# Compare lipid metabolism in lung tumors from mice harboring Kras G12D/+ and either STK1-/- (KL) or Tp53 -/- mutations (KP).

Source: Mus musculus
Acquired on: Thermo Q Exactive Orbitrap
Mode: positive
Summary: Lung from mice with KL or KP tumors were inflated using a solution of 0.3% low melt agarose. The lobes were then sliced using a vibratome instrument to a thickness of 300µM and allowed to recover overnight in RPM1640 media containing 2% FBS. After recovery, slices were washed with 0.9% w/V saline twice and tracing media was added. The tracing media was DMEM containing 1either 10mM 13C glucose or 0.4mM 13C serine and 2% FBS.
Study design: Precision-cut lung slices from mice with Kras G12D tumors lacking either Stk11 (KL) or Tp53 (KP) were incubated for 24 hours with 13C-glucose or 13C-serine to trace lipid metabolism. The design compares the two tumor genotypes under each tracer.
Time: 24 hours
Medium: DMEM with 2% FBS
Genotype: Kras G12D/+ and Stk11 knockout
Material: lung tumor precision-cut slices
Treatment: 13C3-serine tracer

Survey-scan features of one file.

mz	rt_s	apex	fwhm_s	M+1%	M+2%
345.087	89	9.8e5	8	21	-
349.073	89	9.0e5	7	-	-
348.070	89	2.2e6	7	-	-
537.195	90	8.5e5	5	18	-
344.984	91	8.0e5	8	-	-
350.228	93	8.6e5	13	17	-
340.047	94	1.1e6	24	10	-
396.009	94	1.0e6	12	10	60
453.967	94	9.5e5	9	-	-
455.964	94	1.0e6	9	-	-
432.693	95	4.0e6	9	-	-
258.817	95	2.8e6	12	-	-
314.779	95	2.5e6	10	-	-
316.776	95	1.7e6	10	-	-
376.732	95	1.3e6	8	-	-
285.903	95	8.2e5	13	-	-
254.824	95	4.0e6	11	-	-
430.696	95	3.8e6	9	-	-
372.737	95	3.7e6	9	-	-
338.050	95	3.3e6	29	10	-
488.655	95	2.5e6	9	-	-
548.610	95	2.2e6	8	-	-
434.690	95	2.1e6	9	-	-
370.740	95	1.8e6	9	-	-
428.699	95	1.8e6	9	-	-
604.572	95	1.1e6	8	-	-
271.964	95	1.1e6	17	-	-
270.110	95	9.8e5	9	-	-
552.604	95	7.5e5	10	-	-
256.821	96	5.8e6	11	-	-
546.613	96	1.8e6	8	-	-
312.782	96	1.5e6	9	-	-
606.569	96	1.5e6	10	-	-
486.658	96	1.1e6	7	-	-
490.652	97	3.2e6	9	-	-
268.104	97	3.0e6	9	-	-
374.734	97	2.9e6	9	-	-
492.649	97	1.9e6	9	-	-
664.527	97	7.7e5	8	-	-
436.687	97	7.6e5	7	-	-
608.566	97	1.6e6	8	-	-
454.740	97	1.1e6	14	-	-
278.868	98	1.8e6	17	-	-
550.607	98	1.8e6	8	-	-
394.785	98	1.2e6	14	-	-
269.107	98	1.2e6	9	-	-
398.779	98	1.2e6	13	-	-
446.670	98	1.1e6	12	-	-
448.667	98	1.0e6	13	-	-
506.626	98	9.4e5	13	-	-
610.563	98	7.9e5	9	-	-
494.646	98	7.9e5	8	-	-
562.587	98	7.7e5	9	-	-
478.785	98	1.6e6	16	-	-
272.794	98	1.2e6	15	-	-
512.699	98	9.0e5	10	-	-
564.584	98	8.8e5	9	-	-
596.699	98	8.4e5	12	-	-
538.741	99	9.5e5	13	-	-
456.738	99	9.4e5	13	-	-
390.709	99	8.3e5	12	-	-
514.696	99	7.7e5	11	-	-
396.782	99	1.7e6	14	-	-
618.747	99	1.4e6	12	-	-
336.826	99	8.5e5	14	-	-
622.543	99	7.4e5	10	-	-
420.826	100	2.9e6	16	-	-
536.744	100	1.2e6	13	-	-
480.782	100	1.1e6	13	-	-
388.711	100	1.0e6	13	-	-
620.744	100	9.8e5	14	-	-
594.702	100	9.1e5	13	-	-
504.629	100	8.9e5	13	-	-
270.797	100	8.7e5	17	-	-
676.705	100	7.5e5	14	-	-
360.871	100	1.6e6	18	-	-
446.868	100	1.4e6	17	-	-
338.823	100	1.1e6	14	-	-
558.791	100	1.0e6	15	-	-
476.788	100	1.0e6	14	-	-
528.871	100	8.2e5	18	-	-
291.070	100	7.8e5	27	-	-
418.829	101	2.4e6	14	-	-
562.785	101	1.1e6	15	-	-
644.788	101	9.8e5	15	-	-
276.961	101	7.5e5	20	-	-
384.915	101	4.3e6	23	-	-
274.964	101	2.1e6	22	-	-
280.865	101	1.9e6	17	-	-
500.832	101	1.8e6	15	-	-
422.823	101	1.4e6	14	-	-
504.826	101	1.1e6	17	-	-
586.829	101	1.0e6	16	-	-
678.702	101	8.6e5	10	-	-
702.747	101	8.3e5	14	-	-
560.788	102	1.7e6	16	-	-
362.868	102	1.5e6	19	-	-
724.794	102	1.3e6	16	-	-
664.839	102	1.3e6	20	-	-
700.750	102	1.2e6	12	-	-
